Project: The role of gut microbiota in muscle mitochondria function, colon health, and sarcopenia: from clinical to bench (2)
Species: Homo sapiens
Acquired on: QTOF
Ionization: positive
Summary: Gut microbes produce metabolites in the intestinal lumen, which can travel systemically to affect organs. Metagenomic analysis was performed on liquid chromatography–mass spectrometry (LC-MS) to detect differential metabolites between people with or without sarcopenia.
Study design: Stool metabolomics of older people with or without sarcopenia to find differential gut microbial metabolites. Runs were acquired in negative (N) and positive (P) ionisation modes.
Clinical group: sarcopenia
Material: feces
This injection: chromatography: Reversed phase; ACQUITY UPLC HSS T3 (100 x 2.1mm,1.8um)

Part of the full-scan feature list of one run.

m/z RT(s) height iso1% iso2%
502.290 210 1.9e3 26 -
525.287 211 3.0e3 21 -
520.332 211 9.3e3 17 -
146.060 212 3.9e4 8 -
214.048 212 1.6e4 9 -
192.066 212 1.3e4 9 -
267.120 212 4.8e3 15 -
230.012 212 4.3e3 10 -
174.055 212 4.1e3 11 -
128.050 212 3.0e3 15 -
603.358 212 2.4e3 - -
323.159 214 4.9e3 15 -
345.142 214 2.7e3 21 -
564.358 218 6.8e3 20 -
569.313 218 2.3e3 21 -
365.193 219 3.9e3 16 -
323.110 219 1.9e3 - -
323.159 220 2.2e3 19 12
345.141 220 2.1e3 15 -
608.384 224 5.8e3 19 -
613.339 224 1.8e3 26 -
282.149 229 5.4e3 24 -
652.410 230 3.7e3 23 -
146.060 233 2.3e3 - -
235.108 234 6.0e3 13 -
257.090 234 5.0e3 13 -
696.435 234 2.5e3 30 -
355.115 236 4.3e3 15 -
205.017 236 2.6e3 - -
302.138 241 3.8e3 20 -
383.110 243 1.7e3 25 -
146.060 244 3.0e4 8 -
130.065 244 3.7e3 12 -
392.200 245 1.9e3 31 -
359.157 246 8.0e3 14 3
337.175 246 5.4e3 18 -
182.081 246 4.4e3 12 -
164.071 246 2.1e3 - -
243.091 247 3.3e3 - -
607.311 249 2.6e3 36 -
392.243 251 2.9e3 27 -
300.217 252 2.1e3 - -
218.212 257 2.2e4 12 -
374.254 257 2.1e3 - -
185.116 261 8.1e4 5 1
107.070 261 5.4e3 - -
163.133 262 1.5e4 8 -
89.060 262 4.6e3 - -
468.249 262 4.7e3 29 -
261.101 262 3.9e3 - -
359.158 263 2.5e3 18 -
337.175 263 2.4e3 22 -
262.238 264 4.9e3 15 -
362.280 265 1.8e4 19 -
281.005 265 7.8e3 11 9
237.154 269 1.3e5 8 1
178.117 269 3.3e4 8 -
473.299 269 1.6e4 22 3
177.110 269 1.5e4 - -
259.135 269 1.4e4 12 -
220.127 269 2.1e3 - -
236.147 269 3.3e3 - -
406.258 270 2.0e3 21 -
418.212 273 7.1e3 27 -
292.227 275 2.0e3 - -
301.118 276 2.3e3 - -
181.024 276 3.0e3 - -
319.165 277 1.4e4 15 4
229.141 277 8.7e3 10 -
341.147 277 6.1e3 14 -
659.303 277 2.9e3 34 -
607.311 277 2.1e3 35 27
207.159 277 7.0e3 9 -
303.170 277 2.7e3 23 -
300.217 279 6.2e3 18 -
319.129 279 1.7e3 - -
303.134 280 3.5e3 18 -
335.159 280 2.6e3 - -
357.142 280 2.3e3 - -
591.319 283 9.7e5 33 6
613.299 283 1.1e4 25 6
629.266 283 2.4e3 34 13
319.165 285 3.2e3 20 -
621.328 290 2.0e4 24 -
333.181 296 3.6e4 14 2
387.189 296 1.3e4 14 -
210.112 296 4.1e3 11 -
355.163 296 3.6e3 16 -
209.104 296 2.9e3 - -
751.386 296 2.8e3 40 -
301.154 296 2.4e3 18 -
267.137 296 2.3e3 24 -
607.311 297 2.0e3 36 -
255.065 298 7.9e3 12 -
621.328 302 2.0e4 26 6
302.233 304 2.2e4 12 1
329.149 304 1.7e3 32 -
333.181 305 2.0e3 22 -
307.096 309 6.4e4 5 2
243.134 309 1.2e4 6 -
329.078 309 3.8e3 10 -
306.091 309 1.8e3 - -
349.176 309 2.0e3 21 -
333.181 313 3.5e3 18 -
387.189 313 1.7e3 - -
373.274 317 1.9e3 31 -
314.232 318 7.1e3 17 -
329.149 318 3.1e3 28 -
347.160 318 1.9e3 19 -
338.233 320 6.6e3 16 -
246.243 321 1.6e4 11 -
402.285 321 4.8e3 23 -
290.269 325 4.4e3 15 -
358.259 326 4.3e3 21 -
407.279 330 1.5e4 17 3
835.531 330 1.1e4 42 9
429.261 330 6.1e3 21 -
389.268 330 2.1e3 26 -
274.144 331 2.8e3 18 -
278.176 335 2.6e4 12 -
276.159 336 8.7e3 15 -
298.141 336 2.0e3 21 -
363.155 338 2.0e3 17 -
128.027 339 3.5e3 - -
369.224 339 3.4e3 19 -
716.318 340 1.7e3 40 39
365.171 342 2.0e3 - -
398.341 342 3.0e3 24 -
379.296 343 1.9e4 16 2
383.327 344 3.1e3 18 -
839.564 345 8.3e4 42 7
817.582 345 5.6e4 40 6
799.570 345 8.3e3 39 10
355.263 345 6.6e3 23 -
855.534 345 4.9e3 43 13
447.250 345 4.7e3 24 10
431.276 345 1.9e3 23 -
391.284 345 1.7e3 25 -
373.274 346 1.6e4 20 2
361.285 347 1.8e3 26 -
226.180 348 4.2e3 11 -
266.173 348 2.9e3 - -
244.191 348 2.4e3 - -
424.305 348 1.9e3 - -
837.544 348 1.7e3 46 -
407.279 349 5.9e3 24 -
429.261 349 3.5e3 23 -
835.531 349 3.0e3 46 -
329.149 350 2.6e3 - -
363.155 350 2.0e3 - -
339.268 352 6.5e3 21 -
357.279 352 5.3e3 20 -
475.378 352 4.0e3 28 -
515.370 352 3.8e3 24 -
393.300 352 3.0e3 22 -
457.367 352 1.7e3 22 -
353.230 353 2.3e3 20 -
477.394 355 1.4e4 24 4
331.165 355 4.2e3 30 -
98.975 358 9.7e3 - -
185.115 359 2.8e3 12 -
140.002 361 1.8e3 - -
361.175 361 4.8e3 18 -
273.123 362 1.8e3 - -
751.383 363 4.5e3 39 16
735.401 363 2.2e3 57 33
275.123 363 2.1e3 - -
269.106 363 1.8e3 - -
729.408 364 4.6e3 28 -
363.191 364 3.3e3 19 17
997.505 364 3.2e3 51 14
499.257 364 2.9e3 20 -
505.274 364 2.5e3 - -
329.149 365 3.4e3 25 -
430.316 367 7.1e3 20 -
301.155 367 3.8e3 16 -
363.191 369 3.4e3 18 -
333.181 369 5.3e3 17 -
714.303 370 1.9e3 40 37
300.159 370 2.4e3 - -
839.562 371 4.5e3 41 9
817.580 371 3.2e3 37 -
298.144 371 2.8e3 22 -
373.274 371 2.1e3 25 -
205.143 373 1.5e4 7 -
227.126 374 1.1e5 6 1
87.044 374 5.3e4 3 -
243.099 374 2.1e3 - -
303.111 374 1.8e3 - -
313.144 375 2.8e4 15 2
335.126 375 8.9e3 15 -
647.260 375 2.7e3 31 -
539.261 375 2.2e3 25 -
361.175 375 4.3e3 17 -
250.112 376 1.1e4 10 3
424.306 379 8.4e3 19 -
813.551 379 4.7e4 39 7
851.503 379 1.9e3 - -
274.275 380 9.5e4 10 1
353.247 380 3.1e3 29 -
371.258 380 1.7e3 26 -
389.268 381 4.9e3 20 -
835.532 381 4.8e4 40 7
830.576 381 1.7e4 39 8
920.508 381 2.9e3 45 -
407.279 382 3.4e4 16 2
429.261 382 5.8e3 21 -
318.301 384 5.8e4 13 1
589.302 386 2.7e4 26 -
362.326 387 6.1e3 21 -
418.213 389 1.7e4 20 6
587.285 391 2.4e3 44 -
493.388 392 1.0e4 23 4
515.370 392 2.3e3 28 -
386.290 393 7.1e3 22 5
228.196 398 9.4e3 10 -
250.178 399 4.8e3 14 -
410.290 400 6.2e3 23 -
300.159 402 1.8e3 18 -
368.279 406 1.7e3 26 -
587.285 406 2.5e3 37 -
356.279 407 3.1e3 27 -
316.285 408 1.8e3 23 -
344.280 409 2.7e3 20 -
185.115 410 2.1e3 - -
292.235 411 1.8e4 17 -
382.295 411 2.3e3 20 -
424.306 412 4.8e3 24 -
837.547 413 2.7e3 48 -
817.584 413 3.4e5 51 10
839.565 413 1.8e5 45 7
855.536 413 2.7e4 36 11
834.608 413 2.5e4 39 8
373.274 413 9.4e3 20 -
799.570 413 3.4e3 51 12
447.250 413 2.1e3 27 -
355.263 415 6.5e3 22 -
426.321 415 1.7e4 17 3
227.126 418 4.6e3 15 -
185.115 418 1.9e3 - -
87.044 418 3.2e3 - -
491.372 423 2.3e3 27 -
807.484 424 2.0e3 38 -
357.279 425 7.3e3 - -
475.339 425 2.5e3 26 -
358.296 426 1.2e5 14 1
298.273 426 2.4e3 - -
591.318 430 4.8e4 25 9
412.306 430 7.0e3 20 -
227.126 431 4.5e3 - -
413.266 433 4.5e3 25 -
391.284 433 4.3e3 - -
302.306 434 5.5e4 12 1
370.295 435 4.6e3 23 -
392.281 435 3.3e3 21 -
311.128 436 3.6e4 12 2
333.110 436 2.2e4 14 2
293.117 436 2.6e3 21 -
643.230 437 1.1e4 27 6
346.332 437 1.1e4 15 -
140.002 439 1.8e3 - -
475.303 439 1.7e3 30 -
98.975 439 7.8e3 - -
415.211 441 6.1e3 19 -
185.115 443 1.9e3 - -
286.144 445 3.2e3 18 -
585.270 446 3.1e3 46 -
357.279 447 7.8e3 - -
508.362 448 1.8e3 31 -
581.239 449 7.0e3 43 -
583.254 449 3.8e3 30 -
373.274 450 2.2e3 28 -
803.541 450 7.1e3 44 -
391.284 450 3.4e3 30 -
396.311 451 6.0e3 18 -
300.290 453 5.0e3 20 -
282.279 453 1.9e3 21 -
393.287 454 2.3e5 15 1
376.260 454 8.6e4 16 1
398.242 454 5.1e4 16 2
773.493 454 2.4e4 36 6
751.510 454 4.6e3 36 -
414.215 454 2.7e3 29 -
675.541 454 2.6e3 33 -
803.544 459 1.5e5 46 7
391.285 459 1.1e5 17 -
413.267 459 1.8e4 17 3
373.274 459 1.5e4 21 3
819.515 459 3.9e3 48 17
888.519 459 3.5e3 42 12
429.240 459 3.4e3 22 -
408.310 459 2.4e3 24 -
798.587 459 3.0e4 39 7
355.263 459 5.4e3 27 -
437.193 463 1.2e4 19 4
119.085 463 6.0e3 11 -
281.138 463 2.9e3 16 -
415.212 464 1.1e5 17 2
432.239 464 6.8e4 16 2
453.167 464 3.6e3 23 -
135.081 464 1.8e3 - -
372.311 465 5.1e3 24 -
490.352 466 1.9e3 35 -
406.295 467 4.5e3 24 -
799.510 467 2.9e3 47 18
389.268 467 1.8e3 25 -
466.352 468 1.8e3 28 -
422.326 470 3.4e3 27 -
439.357 471 5.8e3 26 -
227.126 474 4.2e3 13 -
87.044 475 2.2e3 - -
185.115 476 2.1e3 - -
415.212 477 9.7e3 22 4
437.193 477 3.7e3 23 -
440.277 480 2.7e3 18 -
386.326 482 3.0e3 19 -
441.374 484 1.3e5 21 2
975.763 484 1.2e5 55 11
423.363 484 9.8e4 22 2
953.781 484 9.3e4 54 11
459.384 484 5.2e4 21 2
499.376 484 2.7e4 21 3
217.195 484 6.8e3 17 -
203.180 484 5.3e3 16 -
147.117 484 4.2e3 16 -
207.174 484 3.4e3 14 -
109.101 484 1.9e3 - -
405.352 484 7.3e3 22 4
515.349 484 4.1e3 - -
123.117 484 1.8e3 - -
398.327 485 8.3e3 19 -
891.666 487 7.5e3 44 9
807.574 487 2.3e4 39 7
375.289 487 1.9e3 23 -
357.280 488 7.9e4 17 2
785.591 488 9.7e3 39 9
415.282 488 8.0e3 21 -
431.256 488 4.6e3 19 10
440.277 489 9.2e3 13 -
462.259 489 3.4e3 18 -
279.102 491 3.8e4 14 2
301.084 491 1.1e4 16 -
579.177 491 2.2e3 35 -
330.337 492 1.7e4 19 2
98.975 494 6.3e3 - -
227.126 494 3.5e3 12 -
185.115 494 1.9e3 - -
374.363 494 8.7e3 20 -
87.044 494 2.0e3 - -
337.235 494 1.7e3 - -
999.532 495 1.8e3 51 -
892.550 496 2.2e3 46 -
865.530 496 2.1e3 54 36
785.594 498 3.1e5 48 9
807.576 498 3.0e5 46 8
357.279 498 4.1e4 16 2
431.256 498 1.1e4 19 7
823.546 498 1.0e4 37 12
415.282 498 9.0e3 22 -
767.580 498 3.9e3 39 12
410.326 498 1.8e3 25 -
805.557 500 8.3e3 38 -
413.267 500 1.3e4 17 -
429.240 500 3.7e3 23 -
783.575 500 2.0e3 47 -
408.311 501 7.1e3 23 -
852.624 501 3.8e3 64 19
424.343 501 5.4e4 16 2
460.333 501 2.8e3 45 -
420.341 502 9.3e3 33 8
438.351 502 4.7e3 41 12
875.694 502 3.9e3 79 33
419.334 502 3.2e3 - -
468.368 505 1.0e4 - -
918.700 505 2.6e3 50 -
281.117 507 3.2e3 19 -
98.975 508 5.6e3 - -
468.368 509 1.6e4 22 3
918.702 509 1.2e4 46 12
901.674 509 4.7e3 49 13
415.320 509 1.9e3 26 -
339.123 511 1.8e3 18 -
541.280 512 2.3e3 37 -
439.357 513 1.2e4 24 -
421.347 513 5.8e3 25 -
457.367 513 3.4e3 25 10
295.133 518 5.9e3 18 -
317.115 518 3.1e3 16 -
223.170 518 2.1e4 12 -
87.044 518 2.1e3 - -
454.293 521 1.2e4 16 -
476.274 521 2.8e3 22 -
366.337 522 4.2e3 17 -
400.343 524 3.1e4 17 2
496.340 526 8.7e3 21 -
518.321 526 2.4e3 - -
459.383 529 4.6e3 25 -
441.372 529 2.5e3 29 -
371.258 531 2.6e3 31 -
425.377 534 1.8e3 - -
